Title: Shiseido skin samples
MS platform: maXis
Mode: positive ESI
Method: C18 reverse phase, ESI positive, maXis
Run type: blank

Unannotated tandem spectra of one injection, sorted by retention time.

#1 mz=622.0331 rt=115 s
strong (>30%): 622.0284
medium (5-30%): 586.8108 579.7614 558.1025 558.0336 558.0016 496.4669 351.9371 333.8217 331.9651 289.9522 288.9245 287.9603 274.9366 267.9391 261.9599 227.9241 183.9466
weak (<5%): 582.8656 540.0240 526.9817 477.9810 460.8413 358.2023 330.2987 330.0461

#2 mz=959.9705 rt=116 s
strong (>30%): 959.9675
medium (5-30%): 958.0059 948.8621 852.6361 850.6320 814.6130 798.3035 778.6336 722.6133
weak (<5%): 864.6467 500.9834

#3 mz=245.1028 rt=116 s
strong (>30%): 245.1047
medium (5-30%): 225.9922 200.9968

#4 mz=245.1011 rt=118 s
strong (>30%): 245.1008
medium (5-30%): 236.1751 233.8356 227.9217

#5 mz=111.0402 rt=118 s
strong (>30%): 100.0361 97.0305 91.0225 88.0239 88.0052 87.0042

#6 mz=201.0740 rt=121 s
strong (>30%): 201.0733
medium (5-30%): 195.9865

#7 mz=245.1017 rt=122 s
strong (>30%): 245.0980
medium (5-30%): 243.2934 233.0398 230.9349 212.9156

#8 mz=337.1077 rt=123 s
strong (>30%): 337.1068 310.9184
medium (5-30%): 329.4072 328.4079 303.9240 300.8777 295.9251 291.1817 233.1745 226.0887 117.0945

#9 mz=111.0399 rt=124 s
strong (>30%): 109.0368 97.0285 96.0105 88.0214
medium (5-30%): 99.0148 96.0535

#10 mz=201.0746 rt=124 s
strong (>30%): 201.0729
medium (5-30%): 184.9823 184.9155 176.9870 174.9496 159.9745

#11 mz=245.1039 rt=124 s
strong (>30%): 245.1001
medium (5-30%): 245.0708 244.9933

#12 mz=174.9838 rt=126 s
strong (>30%): 174.9864 138.9633

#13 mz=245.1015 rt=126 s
strong (>30%): 245.1027
medium (5-30%): 199.0089 176.0174 167.0013
weak (<5%): 218.9730

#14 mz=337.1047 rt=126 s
strong (>30%): 337.1047
medium (5-30%): 335.2331 327.8792 318.9195 311.3362 310.9108 302.8940 298.9124 292.9006 290.9032 289.6968 274.9114 260.9261 248.9455
weak (<5%): 295.1497

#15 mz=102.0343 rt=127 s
strong (>30%): 97.0282 79.0173
medium (5-30%): 84.9720

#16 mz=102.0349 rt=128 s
strong (>30%): 97.0271 88.0213
medium (5-30%): 86.0665 79.0187

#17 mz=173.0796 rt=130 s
strong (>30%): 173.0790
medium (5-30%): 156.9776 150.0404 150.0140 138.9588

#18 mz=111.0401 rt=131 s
strong (>30%): 109.0416 96.0113 88.0226

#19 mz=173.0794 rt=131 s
strong (>30%): 173.0765 150.0171
medium (5-30%): 162.0018 161.9750 156.9711 151.0204 148.9753 143.9923 128.0124

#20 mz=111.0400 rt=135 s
strong (>30%): 97.0244 96.0111 74.9739

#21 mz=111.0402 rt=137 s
strong (>30%): 111.0441 99.0126 97.0266 87.0008
medium (5-30%): 99.9834 87.8894

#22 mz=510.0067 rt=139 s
strong (>30%): 507.5004 498.5054
medium (5-30%): 499.0088 489.2143 474.9374 466.7881 455.9645 442.4765 428.1414 425.2615 424.8915 421.9330 394.8199 372.9899 158.1292
weak (<5%): 448.8611 438.3531 392.8949

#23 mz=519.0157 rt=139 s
strong (>30%): 507.4890 498.4968
medium (5-30%): 516.9087 510.0220 508.1385 507.9973 498.9909 470.8231 453.9735 451.4832 444.8411 423.0227 378.8521 365.1758 352.8630 339.9765 336.8160 334.8666 320.9307 218.9978

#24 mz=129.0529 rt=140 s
strong (>30%): 129.0541 119.4877
medium (5-30%): 89.5092

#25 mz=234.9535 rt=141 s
strong (>30%): 234.9549 212.9404 207.0492 164.0252
medium (5-30%): 208.0545 198.9281 189.0265 163.0240

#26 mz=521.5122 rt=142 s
strong (>30%): 507.4876 498.4918 452.9484 424.9763 377.9859 342.9142 294.9612
medium (5-30%): 521.5139 516.4998 512.5225 509.4853 508.6038 507.9992 504.8054 499.5080 484.9202 482.8918 480.4870 474.8351 426.3588 407.8518 404.4859 385.9086 369.7973 368.8918 337.0997 263.9004 234.9547

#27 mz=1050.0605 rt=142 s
strong (>30%): 129.0532
medium (5-30%): 1007.9570 1007.2920 990.5780 943.9810 935.6513 921.9800 920.6191 905.6454 800.6937 789.9917 759.6022 647.6949 599.1854 402.4193
weak (<5%): 1005.9561 940.6505 819.6879 591.5281

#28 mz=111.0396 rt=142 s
strong (>30%): 109.0189 100.0336 99.0128 88.0220 84.9602 79.0173 77.9989

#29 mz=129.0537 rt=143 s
strong (>30%): 129.0516
medium (5-30%): 128.9500 128.7577 128.1071

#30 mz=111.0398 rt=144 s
strong (>30%): 97.0292 89.0193 88.0214 87.0037
medium (5-30%): 92.1226 87.0676

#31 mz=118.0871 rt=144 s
strong (>30%): 118.0877
medium (5-30%): 115.5050

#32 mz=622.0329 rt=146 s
strong (>30%): 622.0295
medium (5-30%): 565.2245 542.0367 540.0725 540.0085 477.9887 468.8380 455.9782 452.5399 448.8638 429.3281 428.8443 413.9706 411.3220 339.2447 324.8224 290.9302 287.9497 263.9497 253.9124 247.9320 245.9605
weak (<5%): 393.9508

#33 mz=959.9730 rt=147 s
strong (>30%): 959.9612
medium (5-30%): 894.6598 888.6042 844.6996 824.6395 728.3173 692.7590 679.8550 653.7943 222.9794
weak (<5%): 901.9971 829.1838 794.9459 791.2411 772.7641 766.6693 765.4351 748.6105

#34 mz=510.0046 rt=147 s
strong (>30%): 507.4935 502.7097 501.3436 499.4944 498.4871 438.8639 339.9128 122.0328
medium (5-30%): 507.6588 499.6038 474.8643 462.8993 454.9484 448.8419 446.8429 442.9855 433.9670 360.3654 354.8078 343.2794 339.9721 238.9608

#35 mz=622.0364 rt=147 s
strong (>30%): 622.0287
medium (5-30%): 588.8173 563.2741 558.0233 553.9993 553.6631 544.8007 503.8543 477.8157 457.8658 454.7593 446.8595 437.8562 431.9974 393.9618 320.8994 296.8414 273.8815

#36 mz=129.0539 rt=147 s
strong (>30%): 129.0505 105.0191

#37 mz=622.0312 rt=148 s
strong (>30%): 622.0338
medium (5-30%): 563.8200 555.1941 525.3381 524.9989 506.3060 450.7491 431.3640 375.9682 363.2040 353.8317 349.9698 332.2358 292.9274 269.9277 267.9404 204.9902
weak (<5%): 616.5424 558.0067 482.8829 456.1736 427.7661 413.9821 410.8318 378.8735 212.9118

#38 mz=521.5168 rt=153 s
strong (>30%): 519.5181 508.4868 507.9789 507.5018 498.4933 489.4970 473.4836 427.7680 397.3433 381.2708 329.8969
medium (5-30%): 519.5741 516.5122 510.0106 501.9808 500.9756 500.4894 500.1915 491.9858 476.3763 457.5090 454.9303 451.9424 445.1170 440.4333 433.9555 429.8434 425.8625 421.2829 408.8190 393.0627 347.8560 332.8661 189.9562
weak (<5%): 508.1229 413.8203

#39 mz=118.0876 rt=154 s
strong (>30%): 118.0849
medium (5-30%): 96.5315

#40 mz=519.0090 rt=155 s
strong (>30%): 516.5051 510.5824 507.4977 499.1576 498.4919 472.8086 435.8350 414.9471 389.8580 372.8863 357.8872 343.8468 314.8378
medium (5-30%): 517.0170 509.9954 493.8237 489.5566 488.3863 487.5196 485.8292 480.4869 475.8274 471.1471 468.8381 456.8542 446.8580 433.9477 396.8914 386.4671 360.8561 226.1624
